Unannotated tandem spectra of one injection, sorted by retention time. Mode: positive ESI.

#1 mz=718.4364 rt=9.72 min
239.0918 38
295.1551 26
311.0026 31
323.1438 50
325.1980 39
367.1414 26
397.2240 28
423.1991 100
424.2005 26
497.2694 31

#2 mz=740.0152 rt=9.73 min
157.1199 11
175.1343 15
261.1733 12
279.1776 13
413.2635 100
414.2730 17
417.2398 11
599.4286 14
737.3965 15
737.5410 14

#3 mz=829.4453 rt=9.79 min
171.1376 14
309.2733 19
365.1331 16
408.2105 16
483.3865 15
484.3937 19
515.3615 16
826.5518 17
827.5004 20
829.4525 100

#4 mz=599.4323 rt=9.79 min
109.0548 8
123.0777 8
125.0928 10
151.1159 8
191.1058 7
365.1346 11
467.3423 7
597.4205 8
597.4594 20
599.4324 100

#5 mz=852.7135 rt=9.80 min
175.1326 9
183.2133 12
199.1304 12
283.2621 100
284.2656 20
287.1786 9
309.2773 13
505.3580 9
850.4739 12
852.7181 20

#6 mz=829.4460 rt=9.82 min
309.2768 14
337.1018 14
365.1338 20
366.1401 13
483.3844 30
489.3551 18
773.3821 12
827.4692 11
827.6037 38
829.4471 100

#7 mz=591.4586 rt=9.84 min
89.0574 12
151.1158 13
215.1469 12
289.3000 10
335.2245 20
338.2486 10
397.3843 25
525.2932 11
589.4044 73
591.4507 100

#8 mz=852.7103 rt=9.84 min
117.0933 8
228.2307 6
271.2613 10
283.2615 100
284.2673 30
365.1480 8
652.5920 6
807.9862 6
849.6714 6
852.7011 19

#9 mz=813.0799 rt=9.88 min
117.0910 100
175.1320 55
186.1214 42
233.1762 72
244.1636 28
283.2610 30
291.2179 42
407.3025 40
810.5892 45
813.0837 27

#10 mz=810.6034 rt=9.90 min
115.0763 39
117.0920 80
175.1334 100
186.1251 38
233.1739 75
273.1856 40
283.2616 46
447.2892 35
621.4155 46
808.6915 80

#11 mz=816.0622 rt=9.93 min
117.0923 32
175.1332 33
186.1245 30
215.1457 23
233.1739 25
409.0762 30
447.2875 24
505.3316 27
813.5831 29
816.0604 100

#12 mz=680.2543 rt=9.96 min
337.1049 43
338.1103 9
365.1337 100
366.1393 18
677.4479 11
678.4917 5

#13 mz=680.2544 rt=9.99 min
337.1023 38
338.1067 14
365.1346 100
366.1369 19
677.4575 24
678.4568 15

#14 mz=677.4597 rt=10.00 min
283.2627 4
337.1025 41
365.1335 100
366.1381 13
421.2225 6
489.3605 5
677.4583 30

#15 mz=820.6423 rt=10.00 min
175.1321 30
277.2141 19
291.2143 22
321.2351 18
505.3248 20
563.3711 22
816.5610 100
817.0608 85
817.5652 45
820.6315 43

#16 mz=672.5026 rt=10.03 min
125.0948 77
153.0622 50
189.1143 94
227.1264 100
283.2606 73
335.2173 89
399.2323 88
467.3649 66
638.4682 89
669.5551 61

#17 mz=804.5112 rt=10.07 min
175.1346 16
269.0282 27
283.2616 33
341.0136 100
342.0161 17
359.0233 64
397.0764 17
415.0846 38
471.1448 26
527.2086 19

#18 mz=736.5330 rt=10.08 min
89.0605 16
175.1463 23
184.0736 23
193.1669 19
207.1322 19
421.3526 26
733.4576 24
733.5639 27
734.6099 19
736.5383 100

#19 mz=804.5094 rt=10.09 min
269.0283 22
283.2653 27
341.0127 100
359.0215 53
365.1361 26
415.0872 40
489.3875 30
527.2100 38
801.0425 21
801.5450 32

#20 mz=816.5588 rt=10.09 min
233.1757 37
447.2890 36
505.3356 37
595.2704 37
651.3360 48
813.5892 34
814.5530 53
814.6307 38
815.0483 51
816.5587 100

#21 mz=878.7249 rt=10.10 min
291.2249 4
309.2762 52
310.2786 13
451.3525 100
452.3565 31
469.3664 38
470.3639 18
809.6095 6
875.6223 7
878.7274 14

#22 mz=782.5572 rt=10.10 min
157.1205 34
175.1352 34
186.1199 24
233.1738 26
251.1317 23
337.1015 100
338.1076 28
365.1328 51
750.5801 30
779.4525 56

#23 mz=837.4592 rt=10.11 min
233.1742 6
309.2791 21
310.2823 5
311.2921 5
505.3502 4
781.3989 5
782.3970 4
834.6951 6
835.4779 25
837.4564 100

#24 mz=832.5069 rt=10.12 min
309.2773 98
335.1480 27
367.0314 20
435.2022 28
481.2018 32
537.2680 100
538.2646 20
639.3389 55
641.3355 16
829.6400 23

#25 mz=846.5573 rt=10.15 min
157.1197 21
355.0281 100
356.0342 17
373.0332 18
411.0966 49
429.0973 21
467.1560 24
541.2226 25
597.2916 17
844.5781 100

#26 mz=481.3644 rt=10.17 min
147.1191 7
175.1520 9
180.1130 8
235.1318 6
261.1023 8
339.0943 7
437.3325 10
443.4138 7
479.3780 6
481.3643 100

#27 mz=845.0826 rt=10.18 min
157.1213 21
175.1336 21
233.1750 29
447.2902 22
505.3423 24
621.4142 26
842.1050 25
842.5986 58
843.0980 36
845.0799 100

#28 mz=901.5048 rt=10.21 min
199.1663 4
283.2616 10
284.2636 9
365.1352 5
409.0669 4
471.3464 6
635.3427 5
897.7551 7
899.6161 5
901.4994 100

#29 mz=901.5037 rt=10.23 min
133.1017 4
283.2632 5
337.1010 5
635.3347 4
662.9579 4
897.7411 5
898.6851 8
899.6169 6
899.6968 7
901.5032 100

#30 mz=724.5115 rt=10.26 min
115.0744 56
117.0913 75
175.1332 84
215.1425 52
233.1756 100
283.2633 35
447.2867 46
505.3298 95
554.3582 37
621.4171 80

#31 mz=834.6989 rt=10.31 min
115.0745 21
117.0918 35
175.1334 46
309.2778 100
310.2786 23
311.2908 20
337.1100 24
517.3815 36
518.3942 21
563.3745 22

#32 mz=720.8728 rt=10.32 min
101.0970 27
117.0931 34
157.1228 42
175.1333 90
233.1728 96
283.2631 100
389.2480 32
447.2923 33
505.3352 49
679.4611 33

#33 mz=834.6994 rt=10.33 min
157.1215 20
175.1329 21
233.1755 32
309.2784 100
310.2838 21
337.1072 18
517.3833 26
518.3882 14
519.3951 16
831.0687 14

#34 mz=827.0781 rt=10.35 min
117.0908 44
175.1324 78
233.1783 63
309.2749 44
365.1398 52
509.4091 100
510.4030 45
824.5894 86
824.6778 94
827.0743 65

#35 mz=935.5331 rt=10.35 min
133.0840 9
209.1520 12
302.9021 10
337.1130 10
355.2743 9
533.3147 9
932.7027 11
933.4961 12
933.7385 9
935.5291 100

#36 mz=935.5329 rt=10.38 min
119.0882 10
137.1329 9
350.2430 11
439.3570 13
538.2713 10
931.6996 11
932.7700 11
933.6567 11
933.9964 10
935.5292 100

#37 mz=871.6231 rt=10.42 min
157.1222 92
175.1320 65
233.1701 40
244.1600 43
273.1869 50
621.4167 45
868.7266 63
869.1304 40
869.6405 43
871.6298 100

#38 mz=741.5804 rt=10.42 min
184.0703 9
226.9536 12
309.2805 8
337.1008 19
380.2446 11
397.3828 8
403.2415 8
675.5110 8
739.5543 36
741.5787 100

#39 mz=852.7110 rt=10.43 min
177.1032 6
226.9525 6
283.2607 100
284.2619 10
491.3731 5
567.4468 7
849.5743 6
849.6672 7
850.6965 12
852.7109 32

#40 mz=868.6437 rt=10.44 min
117.0904 42
175.1299 60
233.1726 100
244.1618 39
251.1827 29
273.1809 31
291.2145 74
349.2572 30
447.2986 55
465.3416 30

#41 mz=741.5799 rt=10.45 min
89.0612 7
229.2003 6
279.2220 6
309.2700 6
737.5498 11
737.5925 6
738.5811 7
739.4636 6
739.5635 30
741.5830 100

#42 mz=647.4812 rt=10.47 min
201.1832 9
297.2784 7
337.1031 100
391.2487 8
392.2368 10
521.3816 9
645.4417 10
645.4756 9
645.5040 11
647.4858 85

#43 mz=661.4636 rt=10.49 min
133.0992 13
195.1032 13
403.2409 10
405.2247 12
406.2180 10
435.3461 10
489.3507 12
549.3680 10
659.4498 24
661.4615 100

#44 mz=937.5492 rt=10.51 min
395.0239 3
413.0341 4
414.0370 2
469.0973 2
526.1658 2
712.3701 2
767.4328 2
935.5346 36
937.5488 100

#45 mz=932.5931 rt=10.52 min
393.0161 29
395.0260 82
411.0203 32
413.0362 100
469.0928 85
525.1577 99
581.2230 37
655.2979 31
711.3577 28
841.4940 28

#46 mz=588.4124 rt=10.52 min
117.0928 76
175.1330 100
215.1457 54
331.2057 47
389.2411 74
447.2900 92
448.3068 50
467.3132 74
545.3698 44
563.3856 54

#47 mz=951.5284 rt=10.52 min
299.1978 6
309.2809 6
873.5868 9
874.5950 5
947.5337 5
948.7302 8
949.5573 23
949.6309 7
949.7266 7
951.5307 100

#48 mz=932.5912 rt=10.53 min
395.0243 87
413.0319 100
469.0972 85
470.1053 24
525.1590 87
526.1656 21
581.2218 27
655.2943 34
711.3552 30
712.3596 22

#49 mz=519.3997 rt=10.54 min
143.1140 5
165.1686 6
206.1128 4
234.1466 4
235.1304 100
255.2394 6
500.3866 4
517.2914 7
517.3796 10
519.4030 25

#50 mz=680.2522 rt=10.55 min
199.1645 8
283.2623 12
337.1017 40
338.1067 7
365.1347 100
366.1393 27

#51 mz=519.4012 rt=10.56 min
173.0985 7
217.1224 14
234.1171 7
235.1284 100
235.2392 6
236.1398 14
237.1396 8
392.4225 7
517.3798 7
519.3975 48

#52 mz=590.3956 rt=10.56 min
233.1710 18
307.1878 45
389.2526 38
447.2882 38
505.3349 35
563.3626 31
587.4312 17
587.5439 70
588.5485 28
590.3988 100

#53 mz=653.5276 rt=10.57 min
337.1045 100
338.1061 24
339.1072 5
411.3582 7
650.5043 4
651.5171 7
653.5343 24

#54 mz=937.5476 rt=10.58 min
395.0271 2
413.0347 2
414.0400 3
469.0934 2
470.0990 2
526.1619 2
935.5338 12
935.6101 2
935.6823 2
937.5471 100

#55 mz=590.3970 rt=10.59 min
117.0910 27
380.2425 32
389.2530 59
447.2917 48
467.3088 23
505.3275 28
563.3667 32
587.5496 56
588.5551 37
590.3996 100

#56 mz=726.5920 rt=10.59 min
175.1298 28
186.1223 32
389.2491 25
438.2851 30
467.8073 45
496.8230 24
505.3311 28
679.4590 38
724.5795 40
726.5898 100

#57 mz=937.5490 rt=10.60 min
307.2641 3
396.0283 3
413.0349 6
414.0360 4
469.0963 4
470.0948 4
526.1585 3
881.4764 3
935.5320 11
937.5490 100

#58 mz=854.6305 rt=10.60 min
115.0748 17
117.0898 24
157.1225 25
175.1331 37
233.1739 33
283.2607 100
284.2645 19
395.2659 21
852.7020 24
854.6298 98

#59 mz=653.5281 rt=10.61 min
337.1042 100
338.1082 26
339.1088 4
401.2278 5
653.5265 21

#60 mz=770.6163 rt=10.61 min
159.1399 9
168.1092 9
199.1642 19
254.0398 9
308.2272 10
337.1094 9
621.4200 11
622.4443 8
767.5815 15
770.6184 100

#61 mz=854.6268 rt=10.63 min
87.0461 22
175.1318 42
203.1290 23
233.1734 20
283.2617 23
851.6193 26
851.7232 18
852.6171 22
852.7137 47
854.6326 100

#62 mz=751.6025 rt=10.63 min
133.0851 11
227.2008 12
309.2803 7
311.2914 24
471.3143 6
748.6259 12
749.5150 13
749.5828 12
749.6277 14
751.6028 100

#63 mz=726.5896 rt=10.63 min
175.1360 17
199.1665 28
409.7627 25
438.2859 24
496.3324 17
505.3425 17
563.3718 17
679.4479 17
723.5740 16
726.5892 100

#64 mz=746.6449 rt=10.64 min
127.1474 11
309.2788 100
310.2830 23
311.2885 32
312.2976 7
337.1205 10
373.1955 7
397.3826 7
433.3063 7
744.5573 13

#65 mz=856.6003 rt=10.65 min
99.0822 30
117.0909 50
157.1231 43
175.1324 74
206.1401 25
233.1742 52
291.2155 28
853.6052 40
853.6738 28
854.6324 100

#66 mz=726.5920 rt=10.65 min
199.1700 37
380.2471 24
438.2817 20
447.2943 38
467.3087 31
496.8341 18
679.4578 23
723.5673 26
724.5782 18
726.5892 100

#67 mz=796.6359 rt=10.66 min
136.1175 8
169.1115 9
291.2271 11
311.2917 20
312.2997 12
553.3892 9
793.5809 12
793.6901 9
794.6019 11
796.6272 100

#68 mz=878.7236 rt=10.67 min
117.0905 14
233.1724 12
309.2785 100
310.2838 14
874.1000 17
874.6018 84
875.1100 67
875.6153 34
876.6272 12
878.7287 43

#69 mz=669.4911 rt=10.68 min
167.1058 11
261.2280 10
305.2438 17
325.1968 15
365.1400 22
366.1346 12
387.2574 12
667.4824 15
667.5452 18
669.4937 100

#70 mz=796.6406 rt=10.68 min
151.1088 10
309.2816 17
311.2975 17
312.2955 12
367.2061 11
375.2423 11
513.3146 10
793.6068 10
794.6022 12
796.6357 100

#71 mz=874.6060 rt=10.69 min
233.1762 32
389.2516 33
447.2919 37
621.4197 37
679.4651 37
871.1202 42
871.6278 67
872.1329 39
872.6227 33
874.6035 100

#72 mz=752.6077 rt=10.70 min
311.2976 35
312.3062 15
367.2052 12
631.4468 11
749.5732 20
749.6769 14
750.5119 13
750.5995 11
750.6462 16
752.6078 100

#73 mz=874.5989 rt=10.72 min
175.1321 35
273.1871 39
291.2149 31
302.2082 25
563.3740 31
871.1251 47
871.6216 55
872.1202 27
872.6135 43
874.6060 100

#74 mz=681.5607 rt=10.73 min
199.1682 8
337.1056 45
338.1093 14
365.1351 100
366.1377 30
367.1407 7
678.5242 6
681.5619 33

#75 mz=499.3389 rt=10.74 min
157.9815 7
159.0670 7
161.0189 6
215.1035 17
216.1051 8
233.1076 7
243.1391 16
263.2597 7
365.1426 11
499.3344 100

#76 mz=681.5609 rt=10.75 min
199.1685 5
337.1034 40
338.1088 13
365.1343 100
366.1379 30
367.1411 5
678.5402 4
679.5588 5
681.5587 53

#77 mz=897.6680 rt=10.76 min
117.0916 71
157.1215 50
175.1299 61
233.1748 51
291.2168 38
307.2618 47
447.2933 45
894.7177 50
895.7247 69
897.6587 100

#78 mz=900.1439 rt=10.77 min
117.0913 70
175.1311 87
186.1232 53
233.1756 51
244.1659 42
291.2160 40
795.5353 35
896.7405 33
897.6697 48
900.1436 100

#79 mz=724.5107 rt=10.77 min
157.1260 30
175.1351 44
233.1754 45
283.2612 100
284.2662 58
447.2863 32
505.3332 51
679.4583 36
721.6374 53
722.6360 39

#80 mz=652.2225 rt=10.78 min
337.1022 100
338.1082 30

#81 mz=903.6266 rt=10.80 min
117.0900 28
157.1211 30
175.1325 38
215.1453 29
273.1871 27
900.1421 59
900.6520 74
901.1432 34
901.6473 42
903.6297 100

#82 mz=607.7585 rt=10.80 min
157.1263 42
175.1311 44
291.2148 26
313.1998 25
389.2480 69
447.2932 100
505.3332 76
563.3718 50
605.4552 32
605.4927 26

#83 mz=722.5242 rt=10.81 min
117.0928 14
157.1190 10
175.1322 14
233.1742 17
283.2628 100
284.2642 16
291.2133 8
447.2944 8
621.4195 9
720.6329 42

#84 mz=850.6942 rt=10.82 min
283.2648 16
284.2654 9
289.2505 18
307.2627 100
308.2692 15
309.2835 14
323.2539 13
847.6136 10
848.6514 10
850.6937 24

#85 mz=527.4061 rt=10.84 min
89.0868 7
154.1210 7
185.1529 8
243.1360 100
244.1410 15
245.1543 8
336.3280 7
525.3620 7
525.4131 19
527.4055 64

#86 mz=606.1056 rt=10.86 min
117.0916 66
157.1224 42
175.1323 56
233.1765 68
365.1327 60
389.2483 82
447.2934 100
505.3304 94
563.3751 51
603.4585 67

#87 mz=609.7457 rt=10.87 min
117.0899 20
175.1332 27
215.1431 24
389.2511 20
400.2575 15
447.2911 49
505.3307 30
563.3711 41
607.4658 25
609.7477 100

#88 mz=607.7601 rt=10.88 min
117.0918 72
175.1324 58
233.1756 36
313.1979 37
331.2033 36
389.2471 70
447.2935 100
505.3355 86
563.3742 62
564.3728 34

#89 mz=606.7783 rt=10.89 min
115.0771 32
117.0910 44
175.1346 71
186.1236 33
233.1756 100
371.2385 35
389.2499 71
447.2948 78
505.3383 54
563.3722 47

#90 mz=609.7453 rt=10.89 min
117.0924 27
233.1742 17
291.2120 22
313.2021 19
389.2492 36
409.2641 18
447.2914 52
505.3306 31
563.3746 30
609.7408 100

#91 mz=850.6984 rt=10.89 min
133.0862 21
283.2578 35
307.2674 100
308.2661 32
309.2774 22
323.2554 43
337.1024 19
847.6191 17
848.6934 21
850.6988 44

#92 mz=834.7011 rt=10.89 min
133.0855 8
233.1696 6
291.2629 6
309.2768 100
310.2772 26
764.5612 49
765.5570 15
831.5929 7
831.6754 7
834.7035 35

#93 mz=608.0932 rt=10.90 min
117.0918 53
157.1216 50
175.1334 59
233.1720 63
331.2089 37
389.2499 100
438.2877 38
447.2948 99
505.3377 94
563.3771 80

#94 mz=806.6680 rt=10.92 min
133.0840 23
177.1212 11
283.2638 43
307.2646 100
308.2621 15
323.2546 34
803.5651 11
804.3511 10
804.6545 11
806.6644 30

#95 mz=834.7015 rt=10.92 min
309.2780 100
310.2791 31
398.3589 7
634.5694 8
764.5604 59
765.5651 33
766.5764 8
831.6231 10
832.6879 9
834.6953 32

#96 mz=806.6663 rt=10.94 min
177.1155 7
283.2606 41
307.2624 100
308.2650 19
309.2778 12
321.2401 7
323.2583 20
549.4310 7
803.6197 16
804.6605 7

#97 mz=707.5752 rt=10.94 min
211.1341 4
310.2821 5
311.2925 20
312.2983 7
365.1340 100
366.1400 28
367.1377 4
391.2504 4
705.5565 6
707.5779 53

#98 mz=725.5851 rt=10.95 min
255.1548 3
283.2592 15
284.2673 12
285.2691 4
389.2384 3
447.2928 3
505.3293 3
679.4521 2
723.5709 32
725.5865 100

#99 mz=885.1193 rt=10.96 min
87.0449 37
159.1361 38
175.1312 50
227.1957 47
545.4157 37
881.6219 33
881.6878 38
882.6433 33
883.1401 33
885.1283 100

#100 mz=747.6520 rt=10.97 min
133.0863 5
262.2539 5
263.2544 4
309.2775 100
310.2807 15
311.2916 14
745.5121 4
745.5751 4

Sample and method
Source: Homo sapiens
Mass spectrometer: maXis
Study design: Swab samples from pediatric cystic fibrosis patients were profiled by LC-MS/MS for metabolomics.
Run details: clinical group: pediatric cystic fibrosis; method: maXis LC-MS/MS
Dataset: Pediatric CF samples
Repository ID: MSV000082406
